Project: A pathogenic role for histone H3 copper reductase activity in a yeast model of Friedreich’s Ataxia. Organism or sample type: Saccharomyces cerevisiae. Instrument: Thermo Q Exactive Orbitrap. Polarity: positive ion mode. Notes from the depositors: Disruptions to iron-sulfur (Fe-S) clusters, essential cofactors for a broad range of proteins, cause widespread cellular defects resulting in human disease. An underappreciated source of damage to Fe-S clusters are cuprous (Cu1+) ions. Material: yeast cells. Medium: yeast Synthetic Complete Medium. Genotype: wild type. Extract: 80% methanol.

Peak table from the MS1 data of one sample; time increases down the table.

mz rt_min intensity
156.049 7.21 1.8e6
82.053 7.21 1.6e6
142.097 7.26 1.1e7
156.071 7.26 5.9e6
156.129 7.26 3.4e6
309.129 7.26 3.2e6
156.100 7.26 3.1e6
156.103 7.26 1.8e6
258.110 7.31 5.0e7
367.065 7.31 2.6e6
132.077 7.31 2.0e6
156.064 7.31 1.7e6
90.055 7.36 1.1e8
156.023 7.40 2.0e6
217.129 7.45 6.2e7
666.131 7.45 1.1e7
401.164 7.45 2.1e6
198.097 7.45 1.7e6
147.076 7.50 1.1e9
189.123 7.50 1.0e7
84.045 7.50 4.0e6
147.102 7.55 3.7e6
147.053 7.55 3.7e6
147.095 7.59 8.2e6
147.071 7.59 7.8e6
293.145 7.59 7.7e6
147.082 7.59 7.5e6
147.069 7.59 7.2e6
147.028 7.59 5.8e6
147.100 7.59 4.0e6
147.060 7.59 3.5e6
171.076 7.59 3.2e6
147.067 7.59 3.1e6
147.088 7.59 2.0e6
146.081 7.59 1.8e6
147.076 7.64 1.3e9
130.050 7.64 2.0e8
348.070 7.64 5.8e7
131.053 7.64 1.2e7
148.073 7.64 9.8e6
101.071 7.64 4.0e6
695.133 7.64 1.9e6
494.139 7.64 1.7e6
73.790 7.64 1.5e6
147.097 7.69 6.4e6
84.045 7.69 5.7e6
147.030 7.69 5.5e6
147.086 7.69 1.6e6
147.056 7.73 6.4e6
147.065 7.73 2.9e6
147.089 7.73 1.9e6
358.164 7.73 1.7e6
244.165 7.78 2.9e6
133.061 7.83 1.0e8
664.116 7.83 4.7e7
175.108 7.83 3.0e7
304.161 7.83 1.1e7
73.790 7.83 2.6e6
116.034 7.83 2.1e6
123.055 7.88 9.8e6
276.155 7.88 8.3e6
120.066 7.88 7.8e6
332.561 7.88 4.1e6
251.069 7.92 6.8e7
106.050 7.92 2.4e7
219.097 7.92 2.9e6
116.071 7.92 2.6e6
190.071 7.97 4.0e7
104.071 7.97 7.8e6
558.153 7.97 2.1e6
118.086 7.97 2.1e6
308.235 7.97 1.8e6
308.090 8.01 4.4e8
309.137 8.01 1.1e8
615.174 8.01 3.0e7
188.074 8.01 1.8e7
122.071 8.01 3.1e6
106.050 8.06 6.2e7
170.063 8.06 3.0e6
179.048 8.06 2.7e6
308.109 8.06 2.0e6
922.258 8.06 1.8e6
216.063 8.06 1.6e6
76.040 8.11 5.1e6
246.156 8.11 3.6e6
130.050 8.15 1.0e8
148.040 8.15 6.6e6
176.103 8.20 7.1e7
148.011 8.20 5.7e6
148.065 8.20 5.4e6
399.144 8.20 4.3e6
425.044 8.20 3.0e6
148.050 8.20 2.9e6
148.072 8.20 2.7e6
102.055 8.25 1.7e7
148.055 8.25 1.5e7
148.066 8.25 1.2e7
148.052 8.25 5.6e6
276.166 8.25 4.9e6
148.043 8.25 3.1e6
